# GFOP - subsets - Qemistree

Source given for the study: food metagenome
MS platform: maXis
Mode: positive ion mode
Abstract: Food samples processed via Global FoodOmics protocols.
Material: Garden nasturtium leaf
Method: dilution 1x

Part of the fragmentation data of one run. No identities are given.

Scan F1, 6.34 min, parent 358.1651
97.0270 ... 7
98.9753 ... 11
116.9858 ... 8
131.0011 ... 30
147.0315 ... 20
149.0122 ... 48
156.0366 ... 100
158.9980 ... 20
161.0126 ... 7
167.0229 ... 32
170.9970 ... 13
177.0063 ... 22
189.0045 ... 14
191.0250 ... 15
195.0177 ... 8
203.0231 ... 10
217.0397 ... 10
219.0193 ... 10
221.0317 ... 9
227.0224 ... 8
228.0592 ... 10
237.0634 ... 16
277.1359 ... 22
293.0565 ... 14
311.0654 ... 26
317.1780 ... 14
335.1899 ... 18
358.1660 ... 20

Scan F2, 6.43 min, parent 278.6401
86.0981 ... 18
98.9829 ... 5
104.1053 ... 9
110.9758 ... 6
124.9993 ... 58
133.9891 ... 5
136.9318 ... 21
139.0307 ... 7
146.9981 ... 10
149.0121 ... 9
150.0459 ... 5
154.9405 ... 18
166.0619 ... 6
172.9543 ... 19
180.9616 ... 13
181.0255 ... 21
184.0740 ... 100
190.9631 ... 13
198.9681 ... 20
199.9704 ... 6
216.9803 ... 16
228.9820 ... 9
240.0311 ... 6
240.0992 ... 34
257.1040 ... 6
258.0428 ... 10

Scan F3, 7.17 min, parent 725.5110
95.0872 ... 6
109.1016 ... 3
123.1156 ... 5
135.1208 ... 3
163.1444 ... 4
175.1498 ... 3
183.0436 ... 10
184.0730 ... 22
245.2279 ... 6
263.2362 ... 9
337.2729 ... 14
338.2785 ... 4
502.3257 ... 5
551.5125 ... 7
599.5027 ... 100
600.5081 ... 51
601.5150 ... 9

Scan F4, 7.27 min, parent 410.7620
125.0010 ... 4
163.0138 ... 5
180.9610 ... 4
184.0746 ... 7
319.1961 ... 15
337.2068 ... 100
338.2068 ... 17
339.2136 ... 4
355.2176 ... 15
356.2175 ... 4

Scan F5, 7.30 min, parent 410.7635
86.0983 ... 5
125.0022 ... 10
163.0171 ... 12
181.0287 ... 4
184.0722 ... 6
319.1963 ... 14
337.2068 ... 100
338.2115 ... 21
339.2120 ... 4
355.2169 ... 19
356.2163 ... 4

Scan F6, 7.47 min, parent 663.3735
413.1819 ... 5
491.2661 ... 13
492.2660 ... 4
519.4081 ... 7
523.4648 ... 3
622.0281 ... 20
661.4546 ... 3
663.3746 ... 100

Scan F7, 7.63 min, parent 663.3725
184.0536 ... 3
184.0730 ... 6
385.1465 ... 15
519.2941 ... 16
622.0342 ... 11
661.4355 ... 3
663.3730 ... 100

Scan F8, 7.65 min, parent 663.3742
184.0755 ... 5
385.1479 ... 11
502.3391 ... 5
519.2975 ... 6
622.0269 ... 36
663.3726 ... 100

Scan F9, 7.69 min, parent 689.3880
133.0861 ... 3
184.0732 ... 18
221.1147 ... 4
259.1542 ... 3
307.2288 ... 2
439.1956 ... 10
440.1956 ... 2
443.1889 ... 2
491.2605 ... 18
492.2690 ... 7
549.4877 ... 4
689.3911 ... 100

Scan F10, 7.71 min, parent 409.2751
86.0976 ... 4
95.0866 ... 3
105.0711 ... 8
109.1018 ... 3
119.0864 ... 4
121.1044 ... 6
123.0812 ... 4
125.0000 ... 6
131.0875 ... 4
145.0990 ... 4
147.1178 ... 3
151.0763 ... 4
157.1042 ... 3
163.0162 ... 16
163.1137 ... 3
165.0930 ... 7
180.9553 ... 4
183.1184 ... 3
184.0844 ... 3
216.9802 ... 3
319.1960 ... 18
320.1993 ... 6
337.1341 ... 3
337.2063 ... 100
338.2087 ... 24
339.2151 ... 4
355.2147 ... 21
356.2202 ... 7

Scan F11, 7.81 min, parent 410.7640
86.0976 ... 6
93.0714 ... 2
105.0673 ... 2
125.0009 ... 11
131.0872 ... 3
145.1028 ... 5
147.0847 ... 2
163.0165 ... 15
165.0929 ... 4
166.0645 ... 2
180.9544 ... 2
181.0264 ... 2
184.0724 ... 5
198.9665 ... 4
203.1388 ... 2
207.1164 ... 2
216.9766 ... 8
221.1577 ... 3
258.0437 ... 3
319.1915 ... 15
320.2000 ... 4
335.1911 ... 2
337.2058 ... 100
338.2104 ... 24
339.2098 ... 5
341.2032 ... 3
355.2191 ... 24
356.2224 ... 3

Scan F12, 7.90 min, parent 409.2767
86.0967 ... 3
95.0861 ... 5
121.1005 ... 3
123.0789 ... 2
125.0006 ... 6
147.1153 ... 2
163.0155 ... 10
165.0892 ... 3
184.0738 ... 5
198.9690 ... 6
216.9828 ... 4
250.1108 ... 3
319.1970 ... 15
320.1970 ... 4
335.1940 ... 3
337.2064 ... 100
338.2084 ... 17
339.1971 ... 3
355.2155 ... 13
356.2238 ... 4

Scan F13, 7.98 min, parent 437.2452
95.0870 ... 34
109.1020 ... 34
136.9314 ... 68
154.9417 ... 75
172.9505 ... 100
190.9618 ... 100
228.9786 ... 79
232.9728 ... 48
246.9868 ... 48
256.9747 ... 40
298.9809 ... 27
316.9963 ... 70
335.0091 ... 27

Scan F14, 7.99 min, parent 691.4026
93.0726 ... 4
184.0748 ... 45
185.0754 ... 3
207.1409 ... 5
281.1728 ... 9
307.2260 ... 9
337.1040 ... 5
413.1786 ... 6
414.1778 ... 5
513.3615 ... 13
519.2924 ... 9
549.4913 ... 6
575.5048 ... 11
597.4910 ... 4
691.4060 ... 100

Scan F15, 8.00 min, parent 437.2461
109.1003 ... 20
136.9305 ... 65
154.9416 ... 99
172.9537 ... 100
190.9641 ... 90
228.9793 ... 47
232.9767 ... 23
238.9669 ... 30
256.9774 ... 38
298.9790 ... 47
313.2746 ... 23
316.9991 ... 65
337.2016 ... 24
337.2717 ... 22

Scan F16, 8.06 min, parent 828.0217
184.0744 ... 100
185.0763 ... 8
239.2381 ... 7
307.2259 ... 7
313.2802 ... 9
337.2797 ... 9
473.2016 ... 6
502.3337 ... 17
503.3327 ... 10
573.4908 ... 13
575.5088 ... 49
576.5117 ... 14
599.5085 ... 6
600.5040 ... 6
782.5745 ... 9
800.3105 ... 5

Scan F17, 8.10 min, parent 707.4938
184.0732 ... 20
707.4937 ... 100

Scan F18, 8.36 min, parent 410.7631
86.0971 ... 4
125.0019 ... 8
163.0157 ... 14
180.9529 ... 3
181.0296 ... 3
184.0738 ... 7
198.9663 ... 5
216.9761 ... 3
257.1057 ... 4
319.1977 ... 16
320.1978 ... 3
337.2070 ... 100
338.2117 ... 21
339.2068 ... 3
355.2196 ... 20
356.2217 ... 6

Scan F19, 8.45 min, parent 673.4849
81.0700 ... 4
89.0610 ... 5
95.0886 ... 6
109.1049 ... 3
123.1173 ... 3
133.0870 ... 13
149.1318 ... 4
155.0150 ... 9
177.1119 ... 6
184.0729 ... 8
239.2400 ... 11
263.2421 ... 8
313.2772 ... 8
337.2739 ... 3
459.2808 ... 9
547.4055 ... 4
575.5057 ... 100
576.5063 ... 38
577.5165 ... 5
578.5121 ... 3

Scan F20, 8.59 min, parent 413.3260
86.0985 ... 5
125.0017 ... 6
163.0133 ... 9
184.0720 ... 5
198.9682 ... 3
319.1941 ... 7
335.1970 ... 3
337.2084 ... 53
338.2075 ... 9
355.2184 ... 8
356.2192 ... 4
413.3258 ... 100

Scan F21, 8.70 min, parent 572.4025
95.0866 ... 64
109.0993 ... 98
119.0818 ... 91
121.1011 ... 100
123.1183 ... 83
133.1022 ... 59
135.1164 ... 82
137.1323 ... 54
175.1487 ... 66
239.2393 ... 54
263.2389 ... 84
331.2081 ... 66
389.2486 ... 67
447.2918 ... 50
505.3431 ... 67
563.3820 ... 60

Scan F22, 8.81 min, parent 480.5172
228.2313 ... 5
256.2691 ... 5
480.5154 ... 100

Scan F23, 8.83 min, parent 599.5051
81.0721 ... 6
95.0865 ... 6
107.0852 ... 3
121.1030 ... 5
161.1344 ... 3
165.0912 ... 4
175.1527 ... 5
263.2382 ... 9
275.1996 ... 4
475.3424 ... 3
535.2690 ... 8
536.2637 ... 10
595.3066 ... 4
596.2879 ... 100
597.2891 ... 17
599.5057 ... 25

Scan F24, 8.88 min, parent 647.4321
81.0707 ... 3
95.0842 ... 5
107.0867 ... 4
111.0827 ... 3
123.1217 ... 3
125.0965 ... 3
149.1328 ... 11
155.0125 ... 4
167.1414 ... 7
183.0425 ... 9
241.1813 ... 10
242.1839 ... 3
259.1891 ... 3
263.2357 ... 6
264.2352 ... 3
337.2745 ... 9
338.2783 ... 3
518.4011 ... 3
521.4208 ... 100
522.4250 ... 34
523.4244 ... 10

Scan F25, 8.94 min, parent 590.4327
108.0853 ... 3
115.0754 ... 2
117.0925 ... 3
175.1366 ... 3
447.2206 ... 4
448.2246 ... 3
459.2203 ... 3
460.2236 ... 4
461.2314 ... 7
473.2365 ... 2
505.2243 ... 6
533.2574 ... 100
534.2593 ... 24
547.2811 ... 2
564.2413 ... 2
565.2786 ... 6
575.2653 ... 4

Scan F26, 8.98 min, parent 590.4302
460.2242 ... 5
461.2388 ... 6
462.2404 ... 2
487.2407 ... 2
492.2588 ... 2
505.2256 ... 4
533.1813 ... 4
533.2578 ... 100
534.2596 ... 29
535.2628 ... 3
561.2495 ... 2
564.2406 ... 3
565.2867 ... 4
575.2678 ... 3

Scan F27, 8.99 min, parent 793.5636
86.0970 ... 3
125.0006 ... 3
146.9831 ... 9
184.0302 ... 3
184.0739 ... 100
185.0778 ... 13
186.0765 ... 3
198.0899 ... 3
473.1604 ... 3
502.3388 ... 4
599.5072 ... 7
600.5157 ... 2
601.5179 ... 2
621.4916 ... 7
622.4842 ... 5
745.4839 ... 9
746.4901 ... 5
782.5674 ... 14
783.5850 ... 5

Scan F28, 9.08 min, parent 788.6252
184.0740 ... 100
185.0771 ... 26
186.0786 ... 16
784.5768 ... 3
785.5823 ... 8

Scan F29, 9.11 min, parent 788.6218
124.9997 ... 2
184.0739 ... 100
185.0773 ... 25
186.0785 ... 16
784.5810 ... 4
785.5818 ... 9
788.6191 ... 3

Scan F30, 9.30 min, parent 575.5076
81.0720 ... 7
95.0873 ... 17
109.1040 ... 9
123.1176 ... 11
133.0989 ... 6
161.1344 ... 9
239.2351 ... 16
263.2368 ... 22
313.2758 ... 6
573.4370 ... 21
575.5068 ... 100

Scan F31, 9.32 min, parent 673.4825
95.0868 ... 4
109.1036 ... 3
119.0815 ... 2
123.1196 ... 3
135.1167 ... 2
137.1334 ... 5
155.0117 ... 9
161.1329 ... 2
163.1484 ... 3
184.0738 ... 6
239.2392 ... 9
245.2230 ... 4
263.2373 ... 8
313.2758 ... 10
314.2773 ... 3
319.2629 ... 3
337.2775 ... 4
393.2415 ... 3
547.3842 ... 2
575.5057 ... 100
576.5089 ... 43
577.5113 ... 10
670.4607 ... 28
670.9574 ... 19
671.4656 ... 11
671.9604 ... 2

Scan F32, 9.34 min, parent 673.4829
81.0714 ... 3
95.0871 ... 5
109.1012 ... 4
121.1031 ... 4
123.1166 ... 4
133.1004 ... 2
135.1203 ... 2
137.1305 ... 2
155.0094 ... 6
184.0703 ... 4
221.2244 ... 2
239.2354 ... 4
245.2268 ... 3
263.2406 ... 11
313.2745 ... 13
314.2747 ... 3
337.2747 ... 5
393.2402 ... 3
573.4846 ... 2
575.5062 ... 100
576.5074 ... 52
577.5107 ... 11
670.4575 ... 33
670.9579 ... 23
671.4644 ... 11
671.9596 ... 6

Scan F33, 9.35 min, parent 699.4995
81.0718 ... 4
95.0877 ... 4
109.0991 ... 4
121.1034 ... 6
123.1157 ... 5
135.1158 ... 5
155.0121 ... 6
177.1659 ... 4
183.0458 ... 6
184.0741 ... 67
263.2360 ... 13
265.2564 ... 7
313.2762 ... 17
319.2640 ... 4
337.2701 ... 7
339.2905 ... 17
524.4812 ... 5
573.4882 ... 31
574.4965 ... 17
575.4996 ... 9
576.5116 ... 7
577.5178 ... 5
598.4916 ... 5
599.5058 ... 15
600.5046 ... 7
601.5206 ... 100
602.5235 ... 44
603.5285 ... 13

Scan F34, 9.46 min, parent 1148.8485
146.9831 ... 7
184.0742 ... 100
185.0784 ... 6
575.5040 ... 5
597.4879 ... 9
598.4916 ... 4
721.4788 ... 17
722.4827 ... 7
758.5743 ... 48
759.5757 ... 22
760.5772 ... 6
780.5558 ... 73
781.5591 ... 28
782.5638 ... 9

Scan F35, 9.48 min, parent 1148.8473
146.9836 ... 7
184.0743 ... 100
185.0772 ... 4
575.5076 ... 4
597.4855 ... 8
598.4931 ... 4
721.4794 ... 19
722.4862 ... 7
723.4878 ... 2
758.5742 ... 53
759.5759 ... 24
760.5804 ... 7
780.5553 ... 67
781.5597 ... 26
782.5623 ... 7

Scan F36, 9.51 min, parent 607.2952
461.2331 ... 3
547.2729 ... 11
548.2714 ... 9
607.2927 ... 100

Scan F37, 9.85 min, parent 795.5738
86.0978 ... 2
125.0009 ... 3
146.9828 ... 15
184.0742 ... 100
185.0778 ... 9
478.3380 ... 3
502.3306 ... 8
504.3506 ... 5
575.5149 ... 3
601.5160 ... 7
602.5222 ... 3
623.5034 ... 11
624.4888 ... 4
747.4943 ... 10
748.4997 ... 4
784.5875 ... 16
785.5926 ... 10
786.6060 ... 3

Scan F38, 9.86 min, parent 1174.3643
146.9813 ... 8
184.0743 ... 100
185.0768 ... 6
597.4764 ... 2
623.5089 ... 4
624.5053 ... 3
721.4781 ... 6
722.4809 ... 3
747.5043 ... 10
748.4967 ... 5
758.5750 ... 20
759.5763 ... 7
760.5815 ... 2
780.5555 ... 29
781.5595 ... 13
782.5708 ... 3
784.5894 ... 30
785.5963 ... 14
786.5909 ... 3
806.5712 ... 45
807.5714 ... 20
808.5759 ... 6

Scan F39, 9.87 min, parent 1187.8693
86.0986 ... 3
146.9837 ... 9
184.0741 ... 100
185.0787 ... 6
502.3322 ... 2
601.5255 ... 4
623.5017 ... 9
624.5089 ... 5
747.4963 ... 15
748.4975 ... 5
749.4996 ... 3
784.5880 ... 48
785.5922 ... 20
786.5898 ... 6
806.5695 ... 69
807.5741 ... 31
808.5759 ... 6

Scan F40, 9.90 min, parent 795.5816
125.0002 ... 2
146.9820 ... 11
184.0744 ... 100
185.0746 ... 7
186.0763 ... 3
195.0056 ... 6
478.3338 ... 4
502.3315 ... 5
503.3454 ... 2
504.3488 ... 3
601.5174 ... 6
602.5233 ... 4
603.5364 ... 3
623.5028 ... 9
624.5093 ... 6
747.4958 ... 15
748.5045 ... 6
784.5916 ... 15
785.5966 ... 9

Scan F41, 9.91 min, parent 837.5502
121.0991 ... 3
184.0753 ... 6
239.2403 ... 5
265.2507 ... 5
575.5060 ... 23
576.5067 ... 9
577.4289 ... 3
577.5217 ... 100
578.4271 ... 2
578.5238 ... 36
579.5303 ... 8

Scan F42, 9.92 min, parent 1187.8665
146.9820 ... 8
184.0738 ... 100
185.0761 ... 5
601.5200 ... 4
623.5001 ... 12
624.5123 ... 4
747.4952 ... 16
748.4974 ... 7
749.5061 ... 3
784.5877 ... 52
785.5917 ... 27
786.5947 ... 6
787.5991 ... 2
806.5703 ... 76
807.5737 ... 34
808.5763 ... 10

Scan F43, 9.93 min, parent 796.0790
124.9994 ... 2
146.9824 ... 11
184.0744 ... 100
185.0776 ... 7
195.0012 ... 2
478.3260 ... 2
502.3313 ... 8
504.3470 ... 5
575.5096 ... 3
601.5126 ... 6
602.5348 ... 2
623.5054 ... 10
624.5052 ... 6
653.5551 ... 4
747.4949 ... 10
748.4986 ... 7
784.5864 ... 15
785.5868 ... 8
786.5789 ... 3

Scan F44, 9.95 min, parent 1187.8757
146.9825 ... 6
184.0739 ... 100
185.0775 ... 7
601.5186 ... 4
623.5027 ... 11
624.5084 ... 3
747.4992 ... 19
748.4969 ... 6
784.4630 ... 2
784.5894 ... 45
785.5927 ... 22
786.5982 ... 6
806.5704 ... 60
807.5764 ... 30
808.5755 ... 7

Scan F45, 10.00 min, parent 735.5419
117.0924 ... 5
125.0022 ... 5
157.1234 ... 3
184.0738 ... 100
185.0768 ... 11
233.1804 ... 3
549.4791 ... 2
589.5258 ... 4
590.5285 ... 8
591.5267 ... 17
592.5261 ... 6
599.5089 ... 5
732.5602 ... 10
733.5583 ... 5

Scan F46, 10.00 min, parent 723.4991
81.0726 ... 5
95.0852 ... 5
123.1180 ... 8
135.1142 ... 5
148.9738 ... 4
148.9986 ... 100
167.0078 ... 11
183.0455 ... 6
184.0753 ... 46
239.2368 ... 5
245.2305 ... 4
263.2417 ... 9
265.2561 ... 5
337.2781 ... 9
339.2928 ... 6
443.2526 ... 5
467.2531 ... 11
575.5042 ... 28
576.5102 ... 14
577.5092 ... 6
597.4868 ... 63
598.4916 ... 23
599.5057 ... 41
600.5089 ... 16
601.5281 ... 27
602.5243 ... 5
721.4921 ... 6
723.4978 ... 76

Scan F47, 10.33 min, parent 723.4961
95.0854 ... 3
109.1023 ... 4
123.1168 ... 3
133.1014 ... 2
148.9977 ... 100
150.0013 ... 2
167.0070 ... 9
183.0415 ... 2
184.0736 ... 31
185.0785 ... 2
239.2365 ... 4
263.2374 ... 6
337.2764 ... 4
339.2889 ... 3
443.2542 ... 6
467.2549 ... 13
468.2585 ... 4
575.5044 ... 39
576.5076 ... 17
577.5181 ... 5
597.4872 ... 72
598.4909 ... 29
599.5005 ... 17
600.5012 ... 6
601.5213 ... 30
602.5216 ... 6
615.4948 ... 4
723.4962 ... 96

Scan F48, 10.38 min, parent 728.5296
95.0866 ... 5
109.1013 ... 4
121.1019 ... 2
123.1179 ... 4
135.1175 ... 4
148.9979 ... 12
149.1320 ... 3
151.1484 ... 2
155.0116 ... 3
183.0417 ... 9
184.0742 ... 9
245.2269 ... 3
263.2401 ... 6
265.2536 ... 8
337.2744 ... 8
338.2805 ... 2
339.2917 ... 8
576.5093 ... 3
577.5084 ... 5
589.5210 ... 21
590.5253 ... 6
599.5009 ... 21
600.5037 ... 7
601.5206 ... 100
602.5241 ... 38
603.5312 ... 11
725.5024 ... 13
726.5046 ... 4

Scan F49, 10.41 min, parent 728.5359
81.0703 ... 4
95.0871 ... 5
109.1008 ... 3
121.1011 ... 4
123.1173 ... 3
133.1011 ... 2
135.1199 ... 3
137.1316 ... 3
148.9979 ... 13
155.0089 ... 3
183.0424 ... 9
184.0741 ... 6
263.2389 ... 7
265.2540 ... 7
337.2771 ... 8
339.2887 ... 8
577.5151 ... 4
589.5183 ... 16
590.5212 ... 6
598.4902 ... 3
599.5009 ... 21
600.5056 ... 8
601.5203 ... 100
602.5238 ... 40
603.5289 ... 11
604.5327 ... 2
725.5035 ... 12
726.5076 ... 4

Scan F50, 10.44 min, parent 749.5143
95.0863 ... 4
123.1181 ... 5
148.9979 ... 78
167.0072 ... 6
183.0423 ... 8
184.0736 ... 61
185.0765 ... 6
239.2371 ... 5
263.2362 ... 8
313.2732 ... 13
337.2760 ... 14
469.2696 ... 7
575.5059 ... 100
576.5093 ... 38
577.5131 ... 12
579.5346 ... 17
580.5374 ... 8
601.5234 ... 26
602.5219 ... 11
621.4853 ... 8
623.5041 ... 51
624.5045 ... 22
625.5140 ... 7
746.5764 ... 7
746.8464 ... 9
747.4996 ... 28
747.8517 ... 7
749.5101 ... 60

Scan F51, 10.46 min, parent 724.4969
95.0858 ... 5
109.1018 ... 3
123.1182 ... 4
148.9980 ... 100
167.0082 ... 7
183.0428 ... 4
184.0741 ... 9
239.2376 ... 3
263.2387 ... 7
337.2755 ... 4
339.2895 ... 4
443.2539 ... 5
461.2648 ... 4
467.2554 ... 11
575.5046 ... 41
576.5087 ... 14
577.5154 ... 5
578.5259 ... 5
579.5275 ... 12
580.5302 ... 15
597.4869 ... 78
598.4910 ... 24
599.5007 ... 14
600.5087 ... 3
601.5208 ... 52
602.5246 ... 16
615.4972 ... 4
724.4979 ... 36
